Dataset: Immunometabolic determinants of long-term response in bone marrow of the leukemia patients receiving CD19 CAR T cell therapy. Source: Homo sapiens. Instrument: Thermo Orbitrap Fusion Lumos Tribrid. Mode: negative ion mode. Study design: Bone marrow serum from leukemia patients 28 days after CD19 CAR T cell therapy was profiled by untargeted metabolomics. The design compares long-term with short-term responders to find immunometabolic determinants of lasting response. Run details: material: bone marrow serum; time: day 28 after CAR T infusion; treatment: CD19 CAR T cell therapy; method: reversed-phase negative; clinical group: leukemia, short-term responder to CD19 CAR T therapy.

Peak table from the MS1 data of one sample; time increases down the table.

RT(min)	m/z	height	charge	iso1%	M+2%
8.79	316.9866	9.7e5	-	-	-
8.79	262.9946	9.1e5	-	-	-
8.79	281.0032	9.0e5	-	-	-
8.79	272.9970	8.8e5	-	-	-
8.79	447.1348	7.6e5	-	-	-
8.79	432.0161	5.5e5	-	-	-
8.79	375.0262	4.8e5	-	-	-
8.79	198.9989	4.1e5	-	-	-
8.79	347.0333	3.5e5	-	-	-
8.79	221.0039	2.7e5	-	-	-
8.79	281.0220	2.7e5	-	-	-
8.79	227.0123	2.4e5	-	-	-
8.79	219.8455	2.1e5	-	-	-
8.80	318.9825	8.9e5	-	-	-
8.80	296.9794	5.9e5	-	-	-
8.80	309.0169	3.8e5	-	-	-
8.81	321.1475	1.1e6	-	-	-
8.81	178.2952	4.1e5	-	-	-
8.81	286.9761	3.0e5	-	-	-
8.82	303.0074	9.6e5	-	-	-
8.82	280.9851	7.8e5	-	-	-
8.82	277.0099	4.6e5	-	-	-
8.82	537.0393	2.2e5	-	-	-
8.82	555.0297	2.1e5	-	-	-
8.82	519.0485	2.0e5	-	-	-
8.82	317.0231	5.1e5	-	-	-
8.82	611.3805	2.1e5	-	-	-
8.83	391.2854	1.0e6	-	-	-
8.83	335.0137	8.4e5	-	-	-
8.83	365.0236	8.3e5	-	-	-
8.83	333.0176	8.1e5	-	-	-
8.83	319.0192	6.4e5	-	-	-
8.83	351.0449	4.2e5	-	-	-
8.83	427.0406	3.6e5	-	-	-
8.84	413.2007	1.1e6	1	22	-
8.84	342.9832	6.4e5	-	-	-
8.84	307.0192	6.2e5	-	-	-
8.84	352.0860	6.2e5	-	-	-
8.84	219.0051	5.4e5	-	-	-
8.84	607.3490	2.9e5	-	-	-
8.85	269.0125	5.1e5	-	-	-
8.87	257.1758	9.4e5	-	-	-
8.88	353.0238	7.2e5	-	-	-
8.89	582.3415	4.7e5	-	-	-
8.89	259.0281	4.0e5	-	-	-
8.90	346.9946	1.1e6	-	-	-
8.90	350.2103	9.7e5	-	-	-
8.90	267.0063	7.4e5	-	-	-
8.90	792.5325	2.5e5	-	-	-
8.90	356.9794	2.3e5	-	-	-
8.90	549.0202	2.2e5	-	-	-
8.90	140.9959	2.1e5	-	-	-
8.92	379.0009	1.3e6	-	-	-
8.92	284.9969	9.4e5	-	-	-
8.92	295.0011	7.0e5	-	-	-
8.92	210.9993	4.3e5	-	-	-
8.92	334.9772	4.1e5	-	-	-
8.92	148.9188	2.0e5	-	-	-
8.93	463.0410	2.2e5	-	-	-
8.93	306.9824	4.4e5	-	-	-
8.93	379.0395	3.9e5	-	-	-
8.93	293.0223	3.1e5	-	-	-
8.94	338.9885	1.1e6	-	-	-
8.94	548.2321	9.6e5	-	-	-
8.94	369.1740	4.9e5	-	-	-
8.94	295.0199	3.3e5	-	-	-
8.94	285.2071	3.1e5	-	-	-
8.95	221.1547	1.1e6	-	-	-
8.95	327.0075	7.0e5	-	-	-
8.95	328.9861	3.9e5	-	-	-
8.95	412.9872	2.4e5	-	-	-
8.95	389.0424	2.2e5	-	-	-
8.95	324.0170	2.1e5	-	-	-
8.95	508.3403	2.0e5	-	-	-
8.96	367.0395	3.3e5	-	-	-
8.96	345.0356	2.1e5	-	-	-
8.97	325.0099	1.2e6	-	-	-
8.97	374.9893	1.2e6	-	-	-
8.97	315.0076	9.2e5	-	-	-
8.97	298.9762	5.5e5	-	-	-
8.97	283.0186	2.8e5	-	-	-
8.97	502.9968	2.1e5	-	-	-
8.97	549.0384	2.0e5	-	-	-
8.98	311.0133	6.4e5	-	-	-
8.98	193.0904	4.2e5	-	-	-
8.98	327.0255	3.7e5	-	-	-
8.98	429.1956	3.5e5	-	-	-
8.98	243.0062	3.0e5	-	-	-
8.99	349.0293	4.5e5	-	-	-
8.99	351.0259	3.4e5	-	-	-
8.99	164.9968	2.5e5	-	-	-
9.00	369.0353	7.8e5	-	-	-
9.00	485.0446	2.1e5	-	-	-
9.01	357.0162	8.6e5	-	-	-
9.01	245.0209	2.0e5	-	-	-
9.02	298.9944	9.9e5	-	-	-
9.02	379.0199	7.5e5	-	-	-
9.02	325.1845	6.2e5	-	-	-
9.02	329.0232	3.6e5	-	-	-
9.02	363.0449	2.1e5	-	-	-
